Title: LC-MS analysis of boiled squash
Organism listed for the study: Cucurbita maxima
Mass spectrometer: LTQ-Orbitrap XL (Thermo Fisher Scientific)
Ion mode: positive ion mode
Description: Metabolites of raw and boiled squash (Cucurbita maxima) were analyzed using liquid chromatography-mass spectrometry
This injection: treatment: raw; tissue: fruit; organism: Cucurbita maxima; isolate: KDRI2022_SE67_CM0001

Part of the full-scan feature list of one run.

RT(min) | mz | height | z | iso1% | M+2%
51.33 | 378.025 | 7.3e4 | - | - | -
51.33 | 571.461 | 7.2e4 | - | - | -
51.40 | 376.027 | 1.1e5 | - | - | -
51.45 | 184.112 | 8.2e4 | - | - | -
51.48 | 707.169 | 2.4e5 | - | - | -
51.48 | 730.245 | 8.2e4 | 1 | 61 | -
51.50 | 311.001 | 9.3e4 | - | - | -
51.55 | 702.214 | 4.4e5 | 1 | 46 | 26
51.55 | 235.186 | 2.3e5 | 1 | 13 | -
51.55 | 667.176 | 1.2e5 | 1 | 46 | -
51.55 | 376.051 | 8.5e4 | - | - | -
51.55 | 663.465 | 8.4e4 | - | - | -
51.57 | 708.169 | 1.1e5 | - | - | -
51.62 | 609.257 | 1.2e5 | - | - | -
51.67 | 623.250 | 2.0e5 | 1 | 33 | -
51.70 | 767.156 | 3.4e5 | 1 | 34 | 75
51.70 | 353.121 | 1.7e5 | 1 | 24 | 21
51.70 | 575.501 | 7.9e4 | 1 | 33 | -
51.72 | 280.263 | 6.4e5 | 1 | 18 | -
51.72 | 1119.630 | 1.3e5 | 2 | 127 | -
51.75 | 618.428 | 5.1e5 | 1 | 63 | -
51.75 | 601.425 | 4.4e5 | 1 | 43 | 9
51.75 | 427.245 | 2.3e5 | 1 | 21 | -
51.75 | 614.484 | 1.7e5 | - | - | -
51.75 | 617.420 | 1.4e5 | - | - | -
51.75 | 1109.663 | 1.3e5 | - | - | -
51.77 | 575.413 | 2.4e5 | - | - | -
51.77 | 438.379 | 2.1e5 | 1 | 33 | -
51.77 | 429.261 | 1.1e5 | 1 | 23 | -
51.77 | 466.410 | 8.8e4 | 1 | 23 | -
51.77 | 375.268 | 7.1e4 | 1 | 37 | -
51.87 | 570.457 | 2.0e5 | - | - | -
51.87 | 620.440 | 1.5e5 | 1 | 19 | -
51.87 | 576.416 | 7.7e4 | - | - | -
51.90 | 376.030 | 1.0e5 | - | - | -
51.95 | 829.413 | 8.6e4 | - | - | -
51.95 | 1493.827 | 7.2e4 | - | - | -
51.97 | 886.556 | 6.5e5 | - | - | -
51.97 | 425.305 | 2.4e5 | 1 | 29 | -
51.97 | 394.353 | 2.1e5 | 1 | 20 | -
51.97 | 422.384 | 2.0e5 | 1 | 21 | -
51.97 | 400.311 | 1.6e5 | - | - | -
51.97 | 470.363 | 1.4e5 | - | - | -
52.00 | 800.336 | 7.0e4 | 1 | 48 | 90
52.02 | 382.029 | 4.4e5 | - | - | -
52.02 | 531.387 | 4.2e5 | 1 | 31 | -
52.02 | 235.169 | 1.2e5 | 1 | 15 | -
52.02 | 377.326 | 1.1e5 | 1 | 26 | -
52.02 | 1033.579 | 8.8e4 | 1 | 66 | -
52.02 | 307.988 | 8.5e4 | - | - | -
52.02 | 1080.218 | 8.5e4 | 3 | 113 | -
52.02 | 840.499 | 7.2e4 | - | - | -
52.04 | 526.431 | 3.0e5 | 1 | 25 | -
52.04 | 106.050 | 1.0e5 | - | - | -
52.09 | 393.279 | 1.6e5 | 1 | 21 | -
52.09 | 350.326 | 1.1e5 | 1 | 17 | -
52.09 | 376.318 | 1.0e5 | - | - | -
52.09 | 376.026 | 1.0e5 | - | - | -
52.09 | 378.358 | 9.8e4 | - | - | -
52.09 | 829.508 | 8.4e4 | 1 | 70 | -
52.17 | 378.045 | 2.2e5 | - | - | -
52.17 | 1123.642 | 1.1e5 | - | - | -
52.19 | 235.175 | 2.3e5 | - | - | -
52.19 | 887.559 | 2.0e5 | - | - | -
52.19 | 1254.535 | 1.6e5 | - | - | -
52.19 | 376.048 | 1.1e5 | - | - | -
52.22 | 487.360 | 5.0e5 | 1 | 28 | -
52.22 | 482.405 | 2.9e5 | 1 | 24 | -
52.22 | 510.436 | 1.0e5 | 1 | 28 | -
52.22 | 834.540 | 8.7e4 | 1 | 43 | -
52.22 | 378.022 | 8.1e4 | - | - | -
52.24 | 235.185 | 2.7e5 | 1 | 14 | -
52.24 | 609.259 | 1.3e5 | 1 | 36 | -
52.24 | 235.192 | 1.2e5 | - | - | -
52.27 | 1288.174 | 1.5e5 | - | - | -
52.27 | 378.047 | 1.2e5 | - | - | -
52.29 | 376.049 | 9.7e4 | - | - | -
52.37 | 235.175 | 2.3e5 | - | - | -
52.37 | 444.337 | 1.6e5 | - | - | -
52.37 | 609.306 | 1.1e5 | - | - | -
52.37 | 626.580 | 8.5e4 | - | - | -
52.39 | 235.170 | 1.2e5 | - | - | -
52.39 | 376.028 | 1.0e5 | - | - | -
52.39 | 553.595 | 8.7e4 | - | - | -
52.47 | 643.588 | 5.8e5 | 1 | 39 | -
52.47 | 666.604 | 5.1e5 | 1 | 40 | -
52.47 | 625.576 | 1.9e5 | - | - | -
52.49 | 1286.169 | 2.5e5 | 1 | 93 | -
52.49 | 937.862 | 1.8e5 | 1 | 66 | 24
52.49 | 625.275 | 1.4e5 | - | - | -
52.49 | 1119.630 | 8.3e4 | 2 | 109 | -
52.52 | 475.387 | 3.0e5 | 1 | 20 | -
52.52 | 618.428 | 2.0e5 | 1 | 51 | 26
52.52 | 612.290 | 1.9e5 | 1 | 16 | -
52.52 | 579.270 | 1.6e5 | 1 | 38 | -
52.52 | 609.252 | 1.1e5 | - | - | -
52.52 | 1110.665 | 1.1e5 | - | - | -
52.52 | 617.420 | 9.7e4 | - | - | -
52.52 | 655.397 | 8.0e4 | 1 | 46 | -
52.52 | 1077.263 | 7.3e4 | - | - | -
52.54 | 311.994 | 2.2e5 | 1 | 17 | 17
52.54 | 609.302 | 1.3e5 | - | - | -
52.54 | 376.049 | 1.2e5 | 1 | 17 | -
52.54 | 156.077 | 1.1e5 | - | - | -
52.54 | 1255.532 | 9.1e4 | 1 | 60 | -
52.56 | 309.004 | 1.1e5 | - | - | -
52.56 | 376.025 | 9.0e4 | - | - | -
52.56 | 378.024 | 8.2e4 | - | - | -
52.59 | 1251.150 | 1.4e5 | - | - | -
52.61 | 609.262 | 1.1e5 | - | - | -
52.64 | 235.185 | 2.8e5 | 1 | 17 | -
52.66 | 355.282 | 4.3e5 | 1 | 22 | -
52.66 | 601.425 | 1.8e5 | - | - | -
52.66 | 133.097 | 1.4e5 | - | - | -
52.66 | 383.032 | 7.4e4 | - | - | -
52.69 | 235.176 | 2.6e5 | - | - | -
52.69 | 1253.532 | 2.4e5 | - | - | -
52.69 | 553.261 | 1.1e5 | - | - | -
52.69 | 1080.887 | 8.0e4 | - | - | -
52.71 | 376.027 | 1.2e5 | - | - | -
52.71 | 1131.706 | 1.2e5 | 1 | 108 | -
52.71 | 378.048 | 8.0e4 | - | - | -
52.76 | 1250.147 | 1.6e5 | - | - | -
52.76 | 699.596 | 1.2e5 | 1 | 38 | -
52.76 | 602.429 | 8.2e4 | - | - | -
52.79 | 653.572 | 2.5e5 | - | - | -
52.81 | 1132.207 | 1.5e5 | - | - | -
52.84 | 401.284 | 6.0e5 | 1 | 38 | 4
52.84 | 376.029 | 8.7e4 | - | - | -
52.84 | 1081.221 | 8.4e4 | - | - | -
52.84 | 608.267 | 8.1e4 | - | - | -
52.84 | 378.022 | 7.1e4 | - | - | -
52.86 | 235.187 | 2.1e5 | - | - | -
52.86 | 1004.245 | 1.8e5 | - | - | -
52.86 | 418.287 | 9.4e4 | 1 | 39 | -
52.94 | 235.172 | 1.1e5 | - | - | -
52.94 | 609.260 | 9.9e4 | - | - | -
52.96 | 1003.244 | 2.1e5 | - | - | -
52.99 | 1005.243 | 1.5e5 | 1 | 58 | -
52.99 | 427.245 | 1.4e5 | - | - | -
52.99 | 1252.152 | 7.9e4 | - | - | -
53.01 | 669.418 | 3.0e5 | 1 | 37 | -
53.01 | 554.176 | 2.0e5 | 1 | 23 | 26
53.03 | 654.575 | 9.4e4 | - | - | -
53.06 | 609.255 | 9.0e4 | - | - | -
53.06 | 1065.637 | 7.8e4 | 1 | 52 | -
53.08 | 609.302 | 1.4e5 | - | - | -
53.08 | 609.307 | 9.2e4 | - | - | -
53.13 | 695.434 | 1.6e5 | 1 | 43 | -
53.16 | 814.988 | 4.3e5 | 1 | 32 | 101
53.16 | 374.303 | 2.4e5 | 1 | 24 | -
53.16 | 818.982 | 2.4e5 | 1 | 31 | 33
53.16 | 607.265 | 2.4e5 | - | - | -
53.16 | 891.705 | 1.5e5 | 1 | 56 | -
53.16 | 937.748 | 1.1e5 | 1 | 76 | -
53.16 | 1037.664 | 9.5e4 | 1 | 60 | -
53.16 | 695.544 | 9.0e4 | 1 | 45 | -
53.16 | 429.261 | 8.5e4 | - | - | -
53.16 | 1167.492 | 7.6e4 | - | - | -
53.16 | 945.435 | 7.1e4 | 1 | 70 | -
53.18 | 1126.688 | 6.8e5 | 1 | 19 | -
53.18 | 1035.664 | 2.9e5 | - | - | -
53.18 | 812.991 | 2.1e5 | 1 | 27 | -
53.18 | 693.528 | 2.0e5 | 1 | 39 | -
53.18 | 1109.682 | 1.8e5 | 1 | 93 | 46
53.18 | 480.984 | 1.7e5 | 1 | 17 | 46
53.18 | 962.647 | 1.7e5 | - | - | -
53.18 | 478.986 | 1.5e5 | - | - | -
53.18 | 797.397 | 1.2e5 | 1 | 44 | -
53.18 | 893.722 | 9.8e4 | - | - | -
53.18 | 1124.645 | 7.4e4 | - | - | -
53.21 | 917.721 | 6.1e5 | 1 | 64 | 13
53.21 | 609.258 | 7.1e4 | 1 | 47 | -
53.31 | 649.360 | 3.5e5 | 1 | 32 | 15
53.31 | 463.318 | 2.4e5 | 1 | 26 | -
53.31 | 961.645 | 2.0e5 | - | - | -
53.31 | 915.705 | 1.8e5 | 1 | 63 | -
53.31 | 723.379 | 1.3e5 | - | - | -
53.31 | 887.626 | 1.1e5 | - | - | -
53.31 | 935.731 | 9.2e4 | - | - | -
53.31 | 911.732 | 8.7e4 | - | - | -
53.31 | 919.740 | 8.4e4 | 1 | 75 | -
53.33 | 1036.666 | 2.0e5 | - | - | -
53.33 | 445.256 | 8.3e4 | 1 | 22 | -
53.41 | 589.428 | 1.9e5 | 1 | 27 | -
53.41 | 633.455 | 7.6e4 | - | - | -
53.43 | 235.176 | 3.1e5 | - | - | -
53.43 | 376.029 | 1.0e5 | - | - | -
53.43 | 861.477 | 9.8e4 | - | - | -
53.43 | 461.266 | 8.7e4 | - | - | -
53.43 | 929.226 | 8.2e4 | - | - | -
53.43 | 1151.282 | 7.4e4 | - | - | -
53.48 | 235.170 | 1.1e5 | - | - | -
53.48 | 602.433 | 7.7e4 | 1 | 42 | -
53.53 | 655.376 | 2.1e5 | - | - | -
53.53 | 540.447 | 1.2e5 | - | - | -
53.53 | 584.473 | 1.0e5 | - | - | -
53.55 | 545.402 | 1.6e5 | 1 | 33 | -
53.60 | 1118.622 | 1.4e5 | 2 | 146 | -
53.63 | 1255.815 | 6.5e5 | 1 | 86 | 42
